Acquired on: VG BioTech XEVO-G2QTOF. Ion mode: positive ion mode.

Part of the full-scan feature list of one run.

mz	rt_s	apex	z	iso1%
146.975	738	1.4e2	-	-
158.118	739	2.0e2	-	-
103.132	739	1.4e2	-	-
103.955	739	1.2e2	-	-
251.183	739	1.1e2	-	-
365.174	740	2.5e2	-	-
367.196	740	1.9e2	-	-
200.164	740	1.9e2	-	-
226.181	740	1.7e2	-	-
236.962	740	4.3e2	-	-
189.960	740	1.8e2	-	-
354.408	740	1.7e2	-	-
337.206	740	1.2e2	-	-
351.190	741	3.7e2	-	-
184.133	741	2.9e2	-	-
565.138	741	1.4e2	-	-
337.215	741	1.4e2	-	-
525.215	741	1.2e2	-	-
429.245	741	1.2e2	-	-
153.139	742	4.2e2	-	-
236.145	742	2.3e2	-	-
225.169	742	2.0e2	-	-
428.998	742	1.8e2	-	-
207.156	742	1.7e2	-	-
234.969	742	1.5e2	-	-
367.189	742	3.7e2	-	-
170.096	742	2.4e2	-	-
100.073	742	1.8e2	-	-
273.166	742	1.3e2	-	-
399.188	743	2.0e2	-	-
146.981	744	3.9e2	-	-
254.154	744	3.5e2	-	-
275.127	744	1.3e2	-	-
367.185	745	3.2e2	-	-
381.168	745	1.8e2	-	-
60.043	745	1.1e2	-	-
559.104	746	2.5e2	-	-
235.135	746	1.7e2	-	-
236.143	746	2.2e2	-	-
365.157	746	1.8e2	-	-
191.964	746	1.2e2	-	-
367.195	747	4.1e2	-	-
537.173	747	1.9e2	-	-
353.207	747	2.0e2	-	-
100.076	747	2.0e2	-	-
136.022	747	2.0e2	-	-
153.143	747	1.8e2	-	-
129.064	747	1.5e2	-	-
251.189	748	1.7e2	-	-
429.005	748	1.5e2	-	-
538.174	748	1.9e2	-	-
558.109	749	2.6e2	-	-
158.114	749	1.2e2	-	-
275.991	749	1.2e2	-	-
351.198	749	3.6e2	-	-
207.156	749	2.1e2	-	-
146.977	749	2.4e2	-	-
560.090	749	1.6e2	-	-
369.205	749	1.5e2	-	-
567.159	749	1.4e2	-	-
347.169	749	1.2e2	-	-
536.173	750	3.3e2	-	-
569.357	750	1.9e2	-	-
112.018	750	1.9e2	-	-
569.365	750	1.8e2	-	-
425.163	750	1.6e2	-	-
353.213	753	2.8e2	-	-
559.087	753	2.4e2	-	-
233.078	753	2.4e2	-	-
231.100	753	2.2e2	-	-
536.156	753	2.1e2	-	-
363.162	753	1.7e2	-	-
236.965	754	2.7e2	-	-
187.124	754	1.7e2	-	-
289.145	754	4.2e2	-	-
202.182	754	3.7e2	-	-
182.186	754	1.6e2	-	-
338.349	754	1.2e2	-	-
365.172	755	2.5e2	-	-
240.159	755	2.9e2	-	-
200.128	755	1.6e2	-	-
409.167	755	1.4e2	-	-
114.091	755	1.2e2	-	-
170.096	756	3.1e2	-	-
112.085	756	2.2e2	-	-
233.072	756	1.8e2	-	-
337.206	756	1.5e2	-	-
381.163	756	1.5e2	-	-
130.156	756	3.6e2	-	-
200.167	756	1.9e2	-	-
525.230	756	1.6e2	-	-
349.167	756	1.4e2	-	-
103.955	756	1.3e2	-	-
428.996	757	1.8e2	-	-
122.924	757	1.5e2	-	-
525.222	757	1.4e2	-	-
351.193	757	3.2e2	-	-
425.157	757	2.2e2	-	-
182.191	757	2.0e2	-	-
254.150	758	4.0e2	-	-
184.132	758	2.8e2	-	-
565.148	758	2.1e2	-	-
129.064	758	1.4e2	-	-
226.181	758	1.4e2	-	-
351.181	758	1.9e2	-	-
281.249	758	1.2e2	-	-
234.962	759	3.3e2	-	-
289.142	759	3.1e2	-	-
231.096	759	2.4e2	-	-
111.092	759	1.5e2	-	-
207.161	759	1.5e2	-	-
184.988	761	1.9e2	-	-
289.154	761	1.6e2	-	-
251.184	761	1.5e2	-	-
422.297	761	1.3e2	-	-
236.962	762	3.9e2	-	-
171.151	762	2.6e2	-	-
353.198	762	1.5e2	-	-
158.121	762	1.2e2	-	-
70.066	762	2.0e2	-	-
350.186	762	1.7e2	-	-
413.180	762	1.3e2	-	-
335.202	763	3.8e2	-	-
367.201	763	1.4e2	-	-
289.147	763	2.6e2	-	-
367.191	764	4.3e2	-	-
349.178	764	4.2e2	-	-
100.077	764	2.0e2	-	-
170.097	764	1.8e2	-	-
279.097	764	1.2e2	-	-
231.092	764	1.6e2	-	-
273.170	764	1.4e2	-	-
525.213	765	1.6e2	-	-
112.090	766	1.4e2	-	-
91.007	768	4.3e2	-	-
284.911	768	4.1e2	-	-
337.270	768	3.6e2	-	-
158.981	768	3.3e2	-	-
137.964	768	3.0e2	-	-
182.004	768	1.8e2	-	-
133.032	768	1.7e2	-	-
102.034	770	3.8e2	-	-
449.103	770	1.7e2	-	-
258.912	771	1.3e2	-	-
185.983	771	1.1e2	-	-
98.512	772	1.3e2	-	-
179.988	772	1.2e2	-	-
140.953	772	4.1e2	-	-
115.963	773	3.4e2	-	-
158.003	773	2.5e2	-	-
125.963	773	2.5e2	-	-
130.009	773	1.5e2	-	-
171.991	773	1.9e2	-	-
166.987	773	1.6e2	-	-
168.999	773	1.6e2	-	-
170.963	773	1.2e2	-	-
183.965	773	1.3e2	-	-
166.955	773	1.1e2	-	-
176.952	774	4.1e2	-	-
140.991	774	1.6e2	-	-
131.929	774	1.2e2	-	-
256.909	774	2.9e2	-	-
154.963	774	2.1e2	-	-
242.883	774	1.6e2	-	-
354.830	775	2.4e2	-	-
341.808	775	1.8e2	-	-
253.907	775	1.6e2	-	-
143.037	775	1.5e2	-	-
284.912	775	4.1e2	-	-
160.982	775	3.9e2	-	-
258.888	775	2.5e2	-	-
286.900	775	1.2e2	-	-
354.841	775	4.0e2	-	-
243.886	775	2.8e2	-	-
156.994	775	1.7e2	-	-
201.973	775	1.6e2	-	-
149.929	775	1.4e2	-	-
249.915	775	3.1e2	-	-
258.909	775	2.0e2	-	-
127.971	775	1.8e2	-	-
224.994	775	1.2e2	-	-
283.911	776	1.6e2	-	-
257.916	776	1.6e2	-	-
341.798	776	1.5e2	-	-
108.957	776	1.3e2	-	-
188.956	776	2.3e2	-	-
159.983	776	1.6e2	-	-
139.467	776	1.6e2	-	-
146.984	776	1.6e2	-	-
239.887	776	1.3e2	-	-
158.003	776	2.4e2	-	-
213.891	776	2.2e2	-	-
193.010	776	1.2e2	-	-
137.963	776	1.2e2	-	-
223.990	778	4.0e2	-	-
144.982	778	2.9e2	-	-
109.521	778	2.1e2	-	-
196.995	778	1.2e2	-	-
274.855	778	1.2e2	-	-
98.512	779	4.1e2	-	-
